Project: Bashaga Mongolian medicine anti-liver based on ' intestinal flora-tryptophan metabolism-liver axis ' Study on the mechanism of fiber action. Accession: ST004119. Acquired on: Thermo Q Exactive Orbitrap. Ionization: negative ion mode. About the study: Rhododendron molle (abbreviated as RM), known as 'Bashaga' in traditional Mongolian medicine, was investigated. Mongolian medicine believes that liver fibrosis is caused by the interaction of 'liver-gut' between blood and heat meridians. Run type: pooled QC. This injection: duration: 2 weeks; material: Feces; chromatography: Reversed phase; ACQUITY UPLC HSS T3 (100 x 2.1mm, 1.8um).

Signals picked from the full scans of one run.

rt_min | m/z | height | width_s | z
10.52 | 214.8589 | 9.8e4 | 62 | -
10.52 | 442.0717 | 9.5e4 | 9 | -
10.52 | 237.0612 | 9.0e4 | 19 | -
10.52 | 260.9161 | 2.8e4 | 13 | -
10.55 | 121.0283 | 4.7e5 | 11 | -
10.55 | 279.2329 | 4.6e5 | 6 | -
10.55 | 642.3954 | 4.1e5 | 9 | 1
10.55 | 781.3053 | 3.4e5 | 9 | 1
10.55 | 181.0709 | 3.4e5 | 13 | -
10.55 | 160.0240 | 3.2e5 | 11 | -
10.55 | 382.1613 | 3.1e5 | 9 | -
10.55 | 353.9544 | 3.1e5 | 9 | -
10.55 | 417.3377 | 2.9e5 | 19 | 1
10.55 | 600.5209 | 2.7e5 | 19 | -
10.55 | 452.9228 | 2.4e5 | 15 | -
10.55 | 301.0330 | 2.1e5 | 13 | -
10.55 | 525.2885 | 1.9e5 | 21 | -
10.55 | 285.9670 | 1.9e5 | 15 | -
10.55 | 176.8425 | 1.8e5 | 15 | -
10.55 | 328.9037 | 1.6e5 | 9 | -
10.55 | 115.9150 | 1.5e5 | 21 | -
10.55 | 329.0280 | 1.4e5 | 26 | -
10.55 | 431.1930 | 1.3e5 | 9 | -
10.55 | 509.2888 | 1.1e5 | 11 | -
10.55 | 209.0661 | 1.1e5 | 32 | -
10.55 | 453.1951 | 1.1e5 | 15 | -
10.55 | 414.1270 | 1.1e5 | 11 | -
10.55 | 263.9849 | 1.1e5 | 11 | -
10.55 | 180.8393 | 9.7e4 | 11 | -
10.55 | 328.0521 | 9.3e4 | 15 | -
10.55 | 216.9440 | 9.1e4 | 11 | -
10.55 | 537.2445 | 9.0e4 | 13 | -
10.55 | 331.9724 | 8.1e4 | 11 | -
10.55 | 462.1413 | 7.8e4 | 9 | -
10.55 | 303.0302 | 3.9e4 | 24 | -
10.55 | 265.0565 | 2.9e4 | 49 | -
10.59 | 575.2676 | 3.1e5 | 9 | -
10.59 | 467.3277 | 1.6e5 | 9 | -
10.59 | 178.8424 | 1.3e5 | 15 | -
10.59 | 160.9345 | 1.1e5 | 21 | -
10.59 | 356.0471 | 9.0e4 | 17 | -
10.59 | 543.3322 | 7.7e4 | 11 | -
10.59 | 331.0253 | 7.3e4 | 11 | -
10.59 | 469.9128 | 6.5e4 | 24 | -
10.59 | 273.0383 | 6.5e4 | 11 | -
10.59 | 401.9252 | 6.2e4 | 34 | -
10.59 | 178.8391 | 3.9e4 | 41 | -
10.62 | 617.5106 | 2.6e5 | 19 | 1
10.62 | 138.8889 | 1.7e5 | 34 | -
10.62 | 547.0706 | 1.3e5 | 19 | 1
10.62 | 493.3514 | 1.0e5 | 21 | -
10.62 | 573.2896 | 8.9e4 | 11 | -
10.62 | 473.3636 | 8.0e4 | 13 | -
10.62 | 985.6076 | 7.6e4 | 9 | -
10.62 | 115.8867 | 6.3e4 | 19 | -
10.62 | 590.4911 | 6.2e4 | 21 | -
10.66 | 526.2918 | 7.3e4 | 11 | -
10.66 | 115.9535 | 6.1e4 | 19 | -
10.66 | 376.8528 | 4.6e4 | 30 | -
10.66 | 198.9333 | 4.3e4 | 39 | -
10.69 | 256.8462 | 2.4e5 | 38 | -
10.69 | 239.1286 | 2.3e4 | 28 | -
10.73 | 461.3638 | 1.3e5 | 11 | -
10.73 | 551.3043 | 1.2e5 | 24 | 1
10.73 | 370.9445 | 1.0e5 | 38 | -
10.73 | 257.8463 | 7.1e4 | 19 | -
10.73 | 545.2935 | 6.4e4 | 9 | -
10.73 | 587.4676 | 4.6e4 | 11 | -
10.73 | 235.8436 | 4.3e4 | 19 | -
10.73 | 342.8725 | 4.1e4 | 19 | -
10.73 | 486.9030 | 4.1e4 | 19 | -
10.73 | 304.9370 | 4.1e4 | 11 | -
10.73 | 215.0013 | 3.6e4 | 19 | -
10.73 | 377.2730 | 3.6e4 | 30 | -
10.73 | 393.8433 | 3.5e4 | 19 | -
10.73 | 280.9827 | 2.1e4 | 32 | -
10.76 | 445.3684 | 1.3e5 | 11 | -
10.76 | 613.4445 | 1.0e5 | 19 | -
10.76 | 539.3360 | 7.1e4 | 6 | -
10.76 | 446.3719 | 7.0e4 | 9 | -
10.76 | 491.2839 | 6.3e4 | 11 | -
10.76 | 323.9093 | 5.4e4 | 15 | -
10.76 | 306.8232 | 5.2e4 | 19 | -
10.76 | 519.3668 | 5.0e4 | 24 | -
10.76 | 491.3743 | 4.5e4 | 9 | -
10.76 | 254.8517 | 4.4e4 | 13 | -
10.76 | 228.9042 | 2.7e4 | 24 | -
10.76 | 183.9335 | 2.3e4 | 23 | -
10.76 | 510.3411 | 2.0e4 | 9 | -
10.80 | 591.4629 | 4.5e5 | 36 | 1
10.80 | 115.9151 | 1.3e5 | 15 | -
10.80 | 202.9056 | 1.1e5 | 45 | -
10.80 | 333.9382 | 1.0e5 | 66 | -
10.80 | 295.9227 | 7.7e4 | 23 | -
10.80 | 430.1762 | 7.1e4 | 13 | -
10.80 | 214.9529 | 5.3e4 | 17 | -
10.80 | 444.8403 | 4.2e4 | 13 | -
10.80 | 316.7787 | 3.8e4 | 26 | -
10.84 | 313.2385 | 2.0e5 | 11 | -
10.84 | 367.1580 | 9.6e4 | 15 | -
10.84 | 191.1070 | 5.3e4 | 19 | -
10.84 | 299.9308 | 4.8e4 | 21 | -
10.87 | 284.8411 | 2.1e5 | 26 | -
10.87 | 380.3170 | 1.8e5 | 13 | -
10.87 | 137.0233 | 1.7e5 | 36 | -
10.87 | 463.3430 | 1.3e5 | 15 | -
10.87 | 635.4502 | 9.0e4 | 11 | -
10.87 | 193.0862 | 8.9e4 | 17 | -
10.87 | 116.9617 | 3.7e4 | 17 | -
10.87 | 236.9492 | 3.5e4 | 21 | -
10.91 | 402.3014 | 2.8e5 | 6 | -
10.91 | 324.2542 | 1.4e5 | 6 | -
10.91 | 762.5730 | 9.2e4 | 13 | -
10.91 | 212.9103 | 5.7e4 | 26 | -
10.91 | 338.7607 | 4.8e4 | 19 | -
10.91 | 200.9540 | 4.4e4 | 15 | -
10.94 | 222.8403 | 3.0e5 | 26 | -
10.94 | 323.8132 | 1.3e5 | 24 | 1
10.94 | 286.8837 | 9.6e4 | 36 | -
10.94 | 238.8353 | 8.3e4 | 13 | -
10.94 | 779.5630 | 7.0e4 | 11 | -
10.94 | 408.7909 | 6.7e4 | 34 | -
10.94 | 493.7685 | 5.6e4 | 9 | -
10.94 | 204.9239 | 4.1e4 | 36 | -
10.94 | 602.2401 | 3.8e4 | 13 | -
10.94 | 378.7534 | 3.5e4 | 17 | -
10.94 | 220.8724 | 3.4e4 | 26 | -
10.98 | 350.9282 | 8.4e4 | 51 | -
10.98 | 285.8414 | 6.3e4 | 15 | -
10.98 | 282.9406 | 5.9e4 | 11 | -
10.98 | 199.9109 | 5.5e4 | 23 | -
10.98 | 503.8937 | 4.1e4 | 13 | -
11.01 | 118.9256 | 3.7e5 | 11 | -
11.01 | 269.2121 | 1.6e5 | 11 | -
11.01 | 134.8882 | 1.3e5 | 41 | -
11.01 | 635.4156 | 1.1e5 | 13 | -
11.01 | 265.9507 | 1.0e5 | 64 | -
11.01 | 197.9625 | 8.2e4 | 34 | -
11.01 | 214.9528 | 6.3e4 | 13 | -
11.01 | 332.9319 | 5.9e4 | 28 | -
11.01 | 469.9133 | 5.1e4 | 8 | -
11.01 | 157.9696 | 5.0e4 | 9 | -
11.01 | 611.4290 | 4.8e4 | 23 | -
11.01 | 544.8348 | 2.5e4 | 17 | -
11.01 | 203.9037 | 2.1e4 | 19 | -
11.01 | 117.9311 | 2.0e4 | 23 | -
11.05 | 118.8984 | 4.9e5 | 9 | -
11.05 | 194.9051 | 4.1e5 | 9 | -
11.05 | 464.1357 | 3.9e5 | 9 | -
11.05 | 490.1514 | 3.5e5 | 9 | -
11.05 | 120.8954 | 2.3e5 | 9 | -
11.05 | 691.3875 | 2.0e5 | 9 | -
11.05 | 525.2887 | 1.5e5 | 13 | -
11.05 | 321.0434 | 1.5e5 | 11 | -
11.05 | 195.8101 | 1.2e5 | 26 | -
11.05 | 517.2629 | 1.1e5 | 19 | -
11.05 | 483.2419 | 1.1e5 | 17 | -
11.05 | 551.3047 | 1.0e5 | 9 | -
11.05 | 221.0814 | 9.9e4 | 47 | -
11.05 | 147.9619 | 9.6e4 | 9 | -
11.05 | 279.0095 | 9.4e4 | 17 | -
11.05 | 346.9970 | 7.3e4 | 6 | -
11.05 | 134.8513 | 7.2e4 | 13 | -
11.05 | 195.9050 | 7.1e4 | 13 | -
11.05 | 721.3976 | 5.9e4 | 11 | -
11.05 | 117.0180 | 5.8e4 | 11 | -
11.05 | 302.9571 | 5.6e4 | 13 | -
11.05 | 292.7785 | 3.3e4 | 9 | -
11.05 | 174.0012 | 2.7e4 | 17 | -
11.05 | 196.0250 | 2.6e4 | 15 | -
11.05 | 173.9253 | 2.4e4 | 32 | -
11.09 | 399.1842 | 2.4e5 | 11 | -
11.09 | 119.9457 | 2.2e5 | 62 | -
11.09 | 152.8855 | 1.9e5 | 13 | -
11.09 | 369.2105 | 3.5e4 | 15 | -
11.09 | 676.4390 | 3.5e4 | 28 | -
11.09 | 169.0146 | 2.5e4 | 13 | -
11.09 | 138.0185 | 2.3e4 | 28 | -
11.12 | 314.8345 | 5.1e4 | 36 | -
11.16 | 428.3168 | 2.5e5 | 11 | -
11.16 | 313.8362 | 2.3e5 | 43 | -
11.16 | 499.3096 | 1.6e5 | 17 | 1
11.16 | 106.0397 | 8.5e4 | 26 | -
11.16 | 223.8406 | 7.5e4 | 15 | -
11.16 | 220.8217 | 6.1e4 | 17 | -
11.16 | 357.8894 | 5.9e4 | 15 | -
11.16 | 115.9059 | 2.1e4 | 36 | -
11.19 | 118.9256 | 4.8e5 | 13 | -
11.19 | 295.2277 | 2.6e5 | 9 | -
11.19 | 328.0521 | 2.1e5 | 9 | -
11.19 | 516.1667 | 1.7e5 | 11 | -
11.19 | 166.0217 | 1.5e5 | 11 | -
11.19 | 301.0333 | 1.4e5 | 11 | -
11.19 | 216.9441 | 1.3e5 | 28 | -
11.19 | 146.9266 | 1.3e5 | 75 | -
11.19 | 160.9345 | 1.1e5 | 6 | -
11.19 | 481.3319 | 1.0e5 | 13 | -
11.19 | 184.9150 | 9.2e4 | 9 | -
11.19 | 178.8392 | 9.0e4 | 23 | -
11.19 | 563.3353 | 4.1e4 | 13 | -
